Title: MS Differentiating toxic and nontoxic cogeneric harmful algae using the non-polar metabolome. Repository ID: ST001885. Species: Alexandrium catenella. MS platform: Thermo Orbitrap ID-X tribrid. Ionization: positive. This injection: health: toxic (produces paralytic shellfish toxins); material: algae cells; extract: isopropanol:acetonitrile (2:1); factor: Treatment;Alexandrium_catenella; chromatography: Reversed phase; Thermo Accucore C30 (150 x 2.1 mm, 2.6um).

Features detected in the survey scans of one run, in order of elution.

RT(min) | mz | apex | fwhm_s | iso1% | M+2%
8.16 | 1024.833 | 2.6e6 | 5 | - | -
8.16 | 726.643 | 1.4e6 | 4 | 60 | -
8.16 | 1584.319 | 1.1e6 | 4 | 143 | 94
8.16 | 547.472 | 1.0e6 | 3 | - | -
8.16 | 1678.486 | 6.1e5 | 4 | - | -
8.16 | 1079.804 | 5.9e5 | 4 | - | -
8.16 | 903.732 | 5.7e5 | 5 | - | -
8.16 | 714.643 | 4.7e5 | 4 | - | -
8.16 | 601.519 | 4.7e5 | 3 | - | -
8.17 | 727.638 | 4.7e6 | 4 | 44 | -
8.17 | 756.690 | 3.9e6 | 6 | 58 | 12
8.17 | 1553.349 | 3.1e6 | 5 | 133 | 76
8.17 | 1534.304 | 1.9e6 | 4 | 113 | 64
8.17 | 858.755 | 1.7e6 | 3 | 73 | -
8.17 | 1090.904 | 1.6e6 | 5 | 90 | -
8.17 | 1133.930 | 1.3e6 | 6 | - | -
8.17 | 1877.552 | 1.1e6 | 4 | 99 | -
8.17 | 1731.426 | 9.8e5 | 3 | 159 | -
8.17 | 1927.569 | 8.6e5 | 4 | 102 | -
8.17 | 1144.927 | 8.4e5 | 3 | 102 | -
8.17 | 876.713 | 8.1e5 | 5 | - | -
8.17 | 361.222 | 7.0e5 | 11 | - | -
8.17 | 1068.896 | 5.7e5 | 3 | - | -
8.17 | 1704.429 | 5.2e5 | 7 | 165 | -
8.17 | 338.342 | 4.4e5 | 6 | - | -
8.18 | 940.833 | 4.5e6 | 5 | 62 | -
8.18 | 1025.836 | 3.1e6 | 5 | 44 | -
8.18 | 1118.911 | 2.7e6 | 5 | 79 | 49
8.18 | 954.849 | 2.5e6 | 5 | 60 | -
8.18 | 968.855 | 2.5e6 | 5 | - | -
8.18 | 741.654 | 2.0e6 | 4 | 50 | -
8.18 | 1662.499 | 1.7e6 | 3 | 77 | 61
8.18 | 742.675 | 1.2e6 | 6 | 72 | -
8.18 | 877.805 | 7.7e5 | 2 | - | -
8.18 | 1086.869 | 6.3e5 | 12 | - | -
8.18 | 704.640 | 6.2e5 | 4 | - | -
8.18 | 1851.538 | 6.2e5 | 3 | - | -
8.18 | 575.503 | 4.8e5 | 4 | - | -
8.19 | 1508.288 | 2.5e6 | 4 | 92 | 43
8.19 | 832.739 | 2.1e6 | 6 | 62 | -
8.19 | 1558.304 | 7.2e5 | 3 | - | -
8.19 | 1660.499 | 6.2e5 | 3 | - | -
8.20 | 851.710 | 2.9e6 | 7 | 83 | 18
8.20 | 825.694 | 2.8e6 | 6 | 59 | 15
8.20 | 1132.927 | 1.8e6 | 5 | - | -
8.20 | 1053.788 | 1.5e6 | 4 | 66 | -
8.20 | 875.710 | 1.4e6 | 4 | - | -
8.20 | 1191.340 | 7.1e5 | 2 | - | -
8.20 | 1654.413 | 5.7e5 | 4 | 138 | -
8.20 | 721.557 | 5.1e5 | 4 | - | -
8.20 | 1114.901 | 2.6e6 | 4 | 78 | 51
8.20 | 1203.915 | 1.7e6 | 3 | 34 | -
8.20 | 1214.932 | 9.0e5 | 4 | 59 | -
8.20 | 849.774 | 7.7e5 | 4 | - | -
8.20 | 279.159 | 7.1e5 | 3 | - | -
8.20 | 876.802 | 4.8e5 | 5 | - | -
8.21 | 478.389 | 3.7e6 | 3 | - | -
8.21 | 492.405 | 1.3e6 | 4 | - | -
8.21 | 1823.495 | 1.2e6 | 3 | 90 | 80
8.21 | 934.786 | 7.5e5 | 3 | - | -
8.22 | 1794.485 | 3.6e6 | 3 | - | -
8.22 | 1605.380 | 2.4e6 | 3 | 121 | 69
8.22 | 834.755 | 2.4e6 | 3 | 82 | -
8.22 | 1556.367 | 1.8e6 | 2 | - | -
8.22 | 1631.396 | 1.1e6 | 2 | - | -
8.23 | 900.792 | 4.5e6 | 3 | 32 | -
8.23 | 954.791 | 2.8e6 | 3 | 93 | -
8.23 | 877.726 | 2.3e6 | 4 | 68 | -
8.23 | 1677.482 | 1.4e6 | 4 | - | -
8.23 | 1088.885 | 9.6e5 | 6 | 62 | -
8.23 | 1004.862 | 7.4e5 | 10 | - | -
8.24 | 976.833 | 2.5e6 | 4 | - | -
8.24 | 964.816 | 1.5e6 | 7 | - | -
8.24 | 1757.465 | 1.2e6 | 4 | - | -
8.24 | 1858.509 | 1.1e6 | 9 | - | -
8.24 | 928.833 | 1.1e6 | 3 | - | -
8.24 | 1782.475 | 7.8e5 | 9 | 128 | -
8.24 | 965.837 | 7.5e5 | 3 | - | -
8.25 | 995.874 | 4.0e6 | 8 | - | -
8.25 | 1880.573 | 4.0e6 | 9 | 74 | -
8.25 | 1701.489 | 2.9e6 | 4 | 113 | 59
8.25 | 900.796 | 2.3e6 | 6 | 62 | -
8.25 | 1755.521 | 2.2e6 | 6 | - | -
8.25 | 1807.548 | 1.3e6 | 4 | - | -
8.25 | 901.794 | 1.0e6 | 4 | - | -
8.25 | 943.715 | 6.9e5 | 3 | - | -
8.26 | 936.802 | 9.1e5 | 4 | - | -
8.27 | 1850.834 | 8.8e5 | 8 | - | -
8.28 | 649.519 | 1.1e6 | 4 | - | -
8.28 | 876.783 | 1.0e6 | 7 | - | -
8.28 | 1005.868 | 8.9e5 | 8 | - | -
8.29 | 173.449 | 3.1e6 | 5 | - | -
8.29 | 577.519 | 2.9e6 | 6 | 57 | -
8.29 | 929.747 | 2.7e6 | 9 | 33 | -
8.29 | 979.852 | 2.4e6 | 5 | - | -
8.29 | 963.812 | 1.8e6 | 6 | - | -
8.29 | 930.808 | 9.7e5 | 6 | - | -
8.29 | 1217.951 | 4.9e5 | 7 | - | -
8.30 | 1009.890 | 2.8e6 | 8 | - | -
8.30 | 623.503 | 2.4e6 | 5 | - | -
8.30 | 551.503 | 2.1e6 | 4 | - | -
8.30 | 910.787 | 8.7e5 | 6 | - | -
8.30 | 914.867 | 8.5e5 | 6 | - | -
8.31 | 809.742 | 1.5e6 | 6 | - | -
8.31 | 808.739 | 1.4e6 | 7 | - | -
8.31 | 905.759 | 8.1e5 | 5 | - | -
8.31 | 1806.477 | 2.0e6 | 4 | 95 | 79
8.31 | 1832.494 | 1.8e6 | 4 | 130 | 93
8.31 | 173.449 | 1.5e6 | 4 | - | -
8.31 | 937.798 | 1.1e6 | 6 | - | -
8.32 | 978.848 | 3.3e6 | 8 | - | -
8.32 | 1736.519 | 2.3e6 | 2 | 62 | 56
8.32 | 1051.852 | 9.4e5 | 8 | - | -
8.33 | 1152.895 | 2.5e6 | 7 | 75 | 38
8.33 | 952.833 | 2.2e6 | 3 | - | -
8.33 | 964.833 | 1.9e6 | 9 | 42 | -
8.33 | 1116.916 | 1.1e6 | 3 | 50 | -
8.33 | 940.833 | 9.5e5 | 3 | 56 | -
8.33 | 938.817 | 9.4e5 | 4 | - | -
8.33 | 1735.520 | 7.7e5 | 4 | - | -
8.33 | 1780.461 | 7.3e5 | 3 | 138 | -
8.34 | 1869.504 | 4.8e6 | 4 | 133 | -
8.34 | 1879.569 | 3.5e6 | 8 | - | -
8.34 | 1881.576 | 2.9e6 | 3 | 47 | -
8.34 | 1216.948 | 7.9e5 | 4 | - | -
8.34 | 1895.513 | 5.2e5 | 3 | - | -
8.34 | 928.833 | 4.4e5 | 4 | - | -
8.35 | 1868.504 | 2.3e6 | 4 | - | -
8.35 | 392.288 | 1.1e6 | 7 | - | -
8.35 | 1030.880 | 7.2e5 | 3 | - | -
8.35 | 795.727 | 6.7e5 | 3 | - | -
8.36 | 1002.848 | 2.2e6 | 4 | 86 | -
8.36 | 1859.512 | 1.1e6 | 9 | 66 | 38
8.36 | 1940.582 | 9.5e5 | 3 | 77 | 73
8.36 | 279.159 | 7.8e5 | 7 | - | -
8.36 | 1082.911 | 5.2e5 | 2 | - | -
8.36 | 995.746 | 4.8e5 | 3 | - | -
8.36 | 1069.898 | 4.4e5 | 3 | - | -
8.36 | 1884.525 | 4.3e5 | 3 | 178 | -
8.37 | 953.757 | 3.5e6 | 4 | 67 | 23
8.37 | 492.405 | 2.1e6 | 7 | 41 | -
8.37 | 1905.584 | 1.0e6 | 4 | 127 | -
8.37 | 1931.599 | 7.7e5 | 3 | 132 | -
8.37 | 1896.517 | 6.0e5 | 3 | 120 | -
8.37 | 458.420 | 5.5e5 | 4 | - | -
8.38 | 478.389 | 4.3e6 | 6 | 43 | -
8.38 | 1242.964 | 5.6e5 | 5 | 82 | -
8.38 | 1003.772 | 4.5e5 | 3 | 73 | -
8.39 | 835.758 | 6.9e5 | 8 | - | -
8.40 | 1126.880 | 1.4e6 | 3 | 59 | 39
8.40 | 1020.896 | 1.3e6 | 3 | 79 | -
8.40 | 955.773 | 1.1e6 | 2 | 73 | -
8.40 | 886.786 | 7.5e5 | 6 | 68 | -
8.41 | 942.849 | 3.5e6 | 3 | - | -
8.41 | 391.284 | 3.5e6 | 9 | - | -
8.41 | 860.770 | 2.9e6 | 4 | 67 | 18
8.41 | 968.864 | 2.9e6 | 3 | 74 | 29
8.41 | 1026.848 | 1.6e6 | 5 | 69 | 28
8.41 | 903.742 | 1.6e6 | 3 | 65 | -
8.41 | 983.883 | 1.2e6 | 3 | 47 | -
8.41 | 1034.911 | 1.0e6 | 3 | 90 | 54
8.41 | 1779.538 | 9.9e5 | 2 | - | -
8.41 | 949.784 | 9.0e5 | 2 | - | -
8.41 | 1806.557 | 8.7e5 | 3 | - | -
8.41 | 878.729 | 8.6e5 | 3 | - | -
8.41 | 1858.583 | 4.4e5 | 3 | - | -
8.41 | 1070.910 | 4.2e5 | 3 | - | -
8.42 | 834.755 | 1.2e6 | 7 | - | -
8.42 | 1114.901 | 1.0e6 | 7 | - | -
8.42 | 1832.572 | 1.0e6 | 2 | 61 | -
8.42 | 1760.493 | 9.2e5 | 2 | 107 | 68
8.42 | 1090.901 | 4.4e5 | 5 | - | -
8.42 | 1755.537 | 3.9e6 | 3 | 141 | 85
8.42 | 1781.549 | 9.6e5 | 3 | 75 | -
8.42 | 1734.477 | 5.9e5 | 3 | 108 | -
8.43 | 904.833 | 3.6e6 | 5 | 64 | -
8.43 | 1729.522 | 3.0e6 | 3 | 147 | -
8.43 | 1703.507 | 2.4e6 | 3 | 118 | -
8.43 | 895.758 | 2.2e6 | 4 | - | -
8.43 | 889.797 | 1.3e6 | 8 | - | -
8.43 | 890.818 | 1.3e6 | 8 | 67 | -
8.43 | 1142.924 | 6.4e5 | 3 | - | -
8.44 | 875.781 | 4.6e6 | 4 | - | -
8.44 | 1684.462 | 3.8e6 | 3 | 108 | 84
8.44 | 1677.491 | 2.6e6 | 3 | 73 | -
8.44 | 1811.532 | 6.0e5 | 6 | - | -
8.45 | 603.535 | 3.0e6 | 5 | 38 | -
8.45 | 877.788 | 8.4e5 | 3 | - | -
8.46 | 1660.453 | 3.3e6 | 8 | 56 | -
8.46 | 173.449 | 1.7e6 | 10 | - | -
8.46 | 855.844 | 5.3e5 | 4 | - | -
8.46 | 922.861 | 5.1e5 | 3 | - | -
8.47 | 878.816 | 1.9e6 | 4 | - | -
8.47 | 578.522 | 1.6e6 | 5 | - | -
8.47 | 831.743 | 1.1e6 | 4 | - | -
8.48 | 173.448 | 2.7e6 | 4 | - | -
8.48 | 854.759 | 1.9e6 | 7 | 69 | -
8.48 | 1635.441 | 1.0e6 | 6 | - | -
8.48 | 816.086 | 5.5e5 | 5 | - | -
8.49 | 829.506 | 7.5e5 | 5 | - | -
